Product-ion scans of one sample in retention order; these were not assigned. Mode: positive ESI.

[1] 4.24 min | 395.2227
58.9610:1 199.0034:1 210.9665:6 214.9982:3 224.9832:8 226.9623:9 227.9617:1 230.9944:5 240.9779:14 244.9732:1 246.9869:2 283.0987:1 295.0597:4 309.0764:1 335.8730:1 338.8691:3 354.9040:1 356.8790:2 366.8626:6 377.1721:7 377.2153:5 378.1739:1 378.2177:1 384.8747:3 395.2241:100

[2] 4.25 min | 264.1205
59.0608:3 84.9599:7 90.9766:1 139.0010:1 154.9952:19 156.9986:1 157.0109:4 158.9905:3 173.0059:100 174.0058:3 174.9848:4 180.0266:6 196.0217:4 209.0154:1 218.0216:1 218.9845:3 222.8987:1 223.0944:13 223.9296:8 224.0975:1 232.9335:10 240.9114:3 241.1049:94 242.1066:8 246.1099:13 246.9364:1 250.9395:2 260.9131:1 264.1206:51

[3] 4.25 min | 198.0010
56.9654:1 74.9313:3 78.9974:2 84.9599:10 97.0077:8 102.9702:2 106.9921:30 125.0027:63 133.9678:3 148.0186:1 151.9789:1 154.0659:2 156.9745:8 158.0031:34 161.9586:2 163.9625:1 166.9504:2 170.9635:1 174.9852:100 175.9558:10 175.9838:3 176.0135:19 176.9898:1 179.9904:5 184.9611:6 198.0011:43

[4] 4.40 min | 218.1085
56.9655:1 84.9596:4 88.9525:1 102.9699:1 105.0340:1 130.1396:1 154.9417:3 155.0709:1 161.9580:1 162.9202:1 163.9630:1 166.0848:1 168.9846:1 172.9531:11 173.0818:1 175.0901:3 176.0148:1 176.0960:1 176.9379:1 180.9307:1 185.1002:1 187.0894:1 190.9629:4 191.9409:3 194.9438:3 195.9689:1 199.9969:2 200.9265:9 200.9450:1 202.0762:1 203.0855:22 203.9354:1 204.0885:1 207.1061:1 208.9267:1 218.1092:100

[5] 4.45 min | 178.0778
55.0549:2 56.9653:4 57.0705:2 64.0160:2 84.9599:100 88.0216:7 97.0077:2 102.9704:17 105.0695:2 119.0491:2 120.9808:8 121.9750:1 125.0026:3 127.0067:2 133.0650:2 138.9925:2 149.0233:2 152.9525:2 154.0665:4 154.9421:2 155.9745:8 161.9585:18 163.9629:3 166.9499:8 170.9634:9 172.9529:14 175.9555:38 178.0774:18

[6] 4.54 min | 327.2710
56.9652:2 57.0704:2 58.9609:2 77.0055:17 78.0138:2 81.0702:5 83.0857:4 84.9598:3 85.0654:2 89.0598:3 95.0160:100 95.0492:4 95.0858:2 97.0649:2 97.1014:2 98.9834:2 102.9702:2 151.0742:2 215.9000:2 240.9100:5 263.9059:8 282.0751:8 286.9315:14 293.2117:3 300.0866:52 304.9006:8 327.2723:24

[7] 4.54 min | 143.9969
56.9653:12 59.0609:2 61.0077:1 62.9294:2 70.0129:18 79.0181:100 80.0161:2 81.0145:5 84.9599:90 85.9632:1 88.0233:45 90.0196:2 91.0281:2 97.0077:3 102.9703:17 103.9556:1 116.0020:1 120.0237:11 120.9809:6 121.9662:15 122.0193:9 125.9863:1 134.0128:1 143.9969:2

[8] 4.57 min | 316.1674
81.0804:5 84.9596:12 95.0158:11 101.9232:5 105.0335:10 129.0447:5 149.0601:51 150.0629:9 158.1542:10 158.9278:5 204.9331:5 213.9996:5 214.9175:5 232.9282:50 249.9025:6 250.9386:19 257.9674:100 258.9084:29 275.9779:27 290.9015:9 298.2732:6 299.2034:7 316.1687:5

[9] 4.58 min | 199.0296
56.9654:1 57.0704:2 60.0450:1 74.0967:3 74.9312:1 78.9972:3 84.9599:12 97.0077:16 100.0757:1 102.0914:7 102.9703:3 106.9921:45 125.0027:100 128.9508:2 146.9614:2 148.0186:1 156.9744:1 158.0031:56 158.1542:66 159.0066:1 161.9582:1 166.9501:2 174.9852:25 175.9558:9 175.9841:4 176.0135:32 176.0590:1 176.9385:1 176.9810:13 181.9860:1 184.9610:5 194.9912:3

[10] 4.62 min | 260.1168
56.9653:7 84.9599:100 88.9529:7 102.9706:12 120.9804:4 162.9210:8 172.9529:7 180.9316:17 190.9164:2 196.9324:6 198.9416:2 203.1123:4 205.9394:20 208.9263:15 208.9550:9 214.9444:14 218.9104:4 220.9273:3 222.9232:2 226.9367:7 231.9302:4 232.1333:8 232.9294:2 233.9184:4 234.9533:3 236.1446:14 236.9218:33 236.9495:81 237.9476:3 238.1396:7 242.1067:9 242.9228:3 250.9373:2 254.9315:18 254.9595:10 260.1169:82

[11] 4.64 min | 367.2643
84.9600:4 88.0666:3 90.9768:17 105.9802:4 107.9671:4 120.1625:4 180.9298:4 218.7964:3 230.1825:4 320.8875:5 329.8906:5 330.8914:4 367.2635:100

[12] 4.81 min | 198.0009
56.9653:2 57.0705:2 60.0450:1 69.0702:2 74.9313:4 78.9972:3 83.0857:2 84.9599:9 97.0077:11 102.9704:2 106.9920:42 115.9577:2 125.0027:94 133.9680:3 148.0189:1 151.9787:2 156.9744:9 158.0031:52 161.9584:2 163.9624:2 166.9502:2 174.9851:100 175.0278:2 175.0901:2 175.9558:9 175.9848:2 176.0135:31 179.9905:5 184.9609:6 198.0011:44

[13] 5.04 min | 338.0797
52.0777:4 53.9960:4 58.9611:12 79.9902:5 84.9597:30 95.0161:7 95.0498:6 99.9870:5 125.8765:5 204.9327:6 214.9180:9 232.9285:94 233.1585:5 250.9393:67 258.9371:6 268.9190:7 286.9315:56 291.8980:10 292.8940:13 296.1500:31 296.2563:10 296.9163:33 297.8735:10 309.9079:9 310.8708:9 310.9056:23 314.8825:39 314.9264:100 320.8558:7 332.8929:10 332.9343:7

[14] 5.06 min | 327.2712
58.9612:1 67.0546:1 69.0700:2 71.0860:1 77.0056:13 81.0700:3 83.0857:1 84.9600:2 95.0160:100 95.0492:5 95.0854:4 96.0153:3 97.1013:3 109.1011:1 113.0265:4 118.0323:1 240.9102:1 259.1212:1 262.9290:1 263.9033:4 275.1992:3 284.1018:1 286.9291:1 293.2102:4 298.9205:1 304.8995:4 309.2600:2 327.2717:23

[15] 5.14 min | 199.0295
56.9653:1 57.0704:2 69.0702:1 74.0967:3 74.9314:1 78.9972:3 81.0701:1 84.9599:9 97.0077:13 100.0759:1 102.9701:2 106.9921:46 125.0027:100 128.9510:2 130.0081:1 146.9615:2 148.0186:2 156.9749:1 158.0030:54 158.1543:3 159.0067:1 163.9624:1 166.9501:2 174.9852:15 175.9557:7 175.9848:2 176.0134:28 176.9808:10 177.0172:1 184.9614:4 194.9901:2

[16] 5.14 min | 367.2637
52.9885:2 56.9655:2 58.9610:3 69.0451:2 84.9598:2 90.9768:14 114.9974:2 296.7287:2 367.2643:100

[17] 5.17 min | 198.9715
74.0967:4 74.9313:1 78.9972:3 84.9599:9 90.9767:1 97.0077:14 100.0757:1 102.9704:2 106.9921:45 125.0027:100 128.9509:2 130.0081:1 146.9614:1 148.0185:1 156.9744:1 158.0031:59 158.1542:2 161.9579:1 165.0597:1 166.9503:1 174.9851:18 175.9556:8 175.9838:2 176.0134:31 176.9810:8 184.9610:4 194.9914:1

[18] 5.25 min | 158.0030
56.9653:1 78.9972:7 84.9598:2 90.9767:3 97.0077:36 102.0914:4 106.9920:43 125.0026:100 128.0194:1 130.0080:1 148.0186:2 158.0031:2

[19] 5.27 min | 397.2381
56.9626:2 57.0206:2 58.9610:3 69.0451:34 70.0484:2 98.0605:2 111.9465:2 126.1454:3 128.1673:3 171.1373:3 231.7654:3 350.8736:4 368.8771:11 379.2330:7 379.3146:90 379.3614:5 380.3173:6 386.8793:3 397.2404:100

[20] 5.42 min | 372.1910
59.0608:100 60.0560:1 60.0812:4 69.0338:1 95.0158:2 133.0332:2 167.0465:1 268.0965:42 269.1000:5 286.1070:21 287.1129:2 314.1380:10 315.1422:1 354.3366:1

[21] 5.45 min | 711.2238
298.0732:2 316.0855:12 328.0851:2 334.0961:4 336.1198:8 337.1237:2 346.0974:2 360.0748:2 370.0606:5 388.0707:2 398.0913:100 399.0946:10 416.1019:28 417.1053:3

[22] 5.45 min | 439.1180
276.0904:1 298.0744:4 316.0856:30 317.0895:2 328.0861:3 334.0962:9 335.1000:1 342.0651:1 346.0966:3 360.0759:2 370.0602:7 370.8828:1 379.8721:1 388.0696:2 398.0914:100 399.0946:12 416.1017:28 417.1055:3 439.1189:1

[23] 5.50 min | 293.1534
56.9655:1 57.0704:2 58.9610:1 59.0608:1 71.0859:2 84.9598:4 90.9767:5 95.0493:4 99.0437:1 107.0494:1 151.0758:1 203.9339:2 208.9268:1 212.9392:4 217.9323:6 226.9373:7 229.1095:2 247.1217:82 248.1248:5 253.9114:1 257.9680:9 258.9094:2 265.1323:100 266.1353:7 270.1379:11 270.9539:2 275.2013:1 275.9779:3 283.1435:1 288.1493:7

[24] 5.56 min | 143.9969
56.9653:10 61.0076:1 62.9294:2 70.0129:20 79.0181:100 80.0160:2 81.0144:4 84.9598:35 88.0232:32 90.0195:1 91.0280:2 102.9702:7 103.9556:1 120.0236:3 120.9808:3 121.9662:14 122.0192:5

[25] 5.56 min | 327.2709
55.0548:2 57.0703:2 69.0703:4 77.0055:15 81.0702:4 83.0855:3 95.0160:100 95.0491:2 95.0856:3 96.0155:2 97.1013:3 109.0317:3 111.1170:2 113.0267:4 241.0390:2 259.0495:2 309.2603:3 327.2715:28

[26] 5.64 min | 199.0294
56.9654:1 57.0704:1 69.0703:1 74.0967:4 74.9312:1 78.9972:3 83.0859:1 84.9598:7 97.0077:13 100.0759:1 102.9706:1 106.9921:47 125.0027:100 128.9509:3 130.0084:1 146.9618:1 148.0190:2 149.0597:2 152.0595:2 158.0031:54 158.1538:2 159.0067:1 163.9626:1 168.9842:1 174.9850:9 175.9558:4 175.9848:2 176.0134:33 176.9812:10 184.9608:2 194.9914:2

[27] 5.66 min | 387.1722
57.0704:3 71.0858:3 136.9312:7 154.9418:18 172.9524:31 190.9629:8 305.1176:10 308.8755:1 318.9046:3 323.1295:100 324.1329:8 336.9154:1 341.1405:82 342.0861:1 342.1445:7 346.1459:2 346.8999:4 359.1512:2 364.1546:2 364.9102:3

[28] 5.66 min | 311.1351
57.0704:2 84.9599:2 95.0161:2 95.0492:2 98.9842:4 100.9884:3 124.9376:100 142.9482:9 260.9339:3 270.9171:3 288.9278:15 311.1354:63

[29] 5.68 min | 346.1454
57.0704:9 58.9610:2 67.0546:2 69.0702:2 71.0859:5 77.0056:6 80.9482:2 81.0701:4 84.9597:1 85.1014:2 88.0759:4 95.0160:27 95.0858:5 96.0157:5 97.0129:6 97.1014:4 102.0915:1 109.1013:2 113.0263:1 118.0865:4 136.9314:11 154.9418:33 172.9525:53 190.9630:15 232.9288:1 284.2946:17 300.8848:2 305.1180:10 308.8740:1 323.1295:100 324.1331:7 327.2657:5 328.2737:2 328.3219:2 341.1404:84 342.1440:7

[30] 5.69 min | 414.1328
58.9611:10 69.0452:3 84.9602:3 115.0408:2 174.0555:3 186.9089:9 204.9189:64 214.1143:2 222.9297:26 300.8852:3 314.8812:3 345.1140:4 354.8778:3 368.8771:31 372.8819:5 373.1071:100 374.1093:3 391.1179:42

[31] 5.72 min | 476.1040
58.9610:5 89.0599:6 98.9836:5 238.8949:5 256.9049:20 274.9170:6 366.8629:5 394.8560:5 407.0822:54 425.0935:100 453.0871:22

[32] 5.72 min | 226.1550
56.9653:4 57.0704:5 69.0702:3 71.0858:3 83.0857:3 84.9599:66 90.9768:64 97.9914:4 102.9704:12 116.0022:4 120.9808:4 134.0128:5 143.9970:38 152.9887:3 158.9643:6 162.0076:100 163.0020:3 163.0118:3 173.0921:2 179.9905:3 180.0181:10 182.0977:4 182.9360:3 184.9410:4 184.9696:32 186.1852:3 191.9415:9 193.9463:25 194.1338:6 194.9442:4 200.9469:6 202.1397:2 202.9513:5 203.1393:19 207.9854:3 212.1445:13

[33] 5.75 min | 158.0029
56.9653:2 78.9972:6 84.9598:2 90.9767:4 97.0076:36 102.0913:4 106.9920:42 125.0025:100 128.0194:2 130.0080:1 148.0188:2 158.0031:2

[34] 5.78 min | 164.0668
56.9654:4 57.0703:1 82.0139:13 83.0603:1 84.9599:12 100.0244:100 101.0256:6 102.0914:1 102.9703:1 105.0333:4 107.0604:22 113.9639:7 116.9659:2 118.0349:46 119.0361:2 120.1023:2 120.9808:1 123.0403:7 124.0868:7 131.9744:2 139.9821:8 140.0299:13 141.0508:2 141.9797:1 142.0259:1 147.0916:1 148.0869:35

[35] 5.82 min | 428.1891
56.9652:5 58.9609:2 121.0282:4 136.9214:8 154.9321:17 172.9427:52 190.9532:37 232.9274:2 250.9395:2 305.1086:3 318.9047:2 323.1208:32 324.1242:2 341.1314:100 342.1343:9 346.9017:3 359.1415:9 364.1468:5 364.9091:3 383.2293:5 401.2388:4

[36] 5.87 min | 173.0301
84.9600:3 88.9528:3 97.0076:3 99.0032:9 104.0086:1 122.0193:54 132.0036:20 132.9024:3 145.0352:1 149.9407:1 150.0143:100 151.0182:2 151.0412:2 160.0463:5 173.0298:2

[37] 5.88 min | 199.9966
56.9652:2 57.0704:4 60.0449:3 69.0703:2 74.0967:9 76.9282:3 78.9973:3 84.9598:13 90.9766:6 95.0857:3 97.0077:16 100.0757:3 102.9703:3 106.9920:41 125.0026:100 125.9613:1 126.0062:2 128.9508:12 135.9453:3 135.9654:3 146.9612:8 153.9556:3 158.0030:42 158.1545:4 158.9612:3 159.0065:6 168.9839:4 175.9556:4 176.0134:27 176.9381:4 176.9565:1 176.9809:35 177.0163:3 184.9609:4 194.9912:7 199.9967:32

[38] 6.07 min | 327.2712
55.0548:1 57.0704:1 67.0546:2 69.0703:2 71.0859:2 77.0056:17 81.0701:3 83.0856:2 95.0159:100 95.0855:3 96.0151:3 97.1013:3 109.0315:2 109.1012:1 113.0265:4 118.0317:2 249.2572:1 309.2605:2 327.2715:26

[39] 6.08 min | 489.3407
58.9609:1 78.9661:1 136.9198:1 146.9628:1 240.1778:1 401.1693:2 402.1731:2 402.2469:1 419.1780:16 420.1822:10 428.0012:1 442.1922:1 489.3405:100

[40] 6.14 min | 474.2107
58.9609:1 99.9923:1 129.9366:1 178.9666:1 232.9283:8 236.1727:1 250.9379:2 369.1417:2 373.8906:1 387.1509:21 388.1550:1 404.8538:1 405.1619:100 406.1657:9 410.1681:2 423.1734:12 428.1767:14 451.1430:2

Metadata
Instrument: Q Exactive
Study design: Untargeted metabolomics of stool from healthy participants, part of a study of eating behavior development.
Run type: standard
Method: C18 RP-UHPLC, Q Exactive, positive mode
Study: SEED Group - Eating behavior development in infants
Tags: Metabolomics
MassIVE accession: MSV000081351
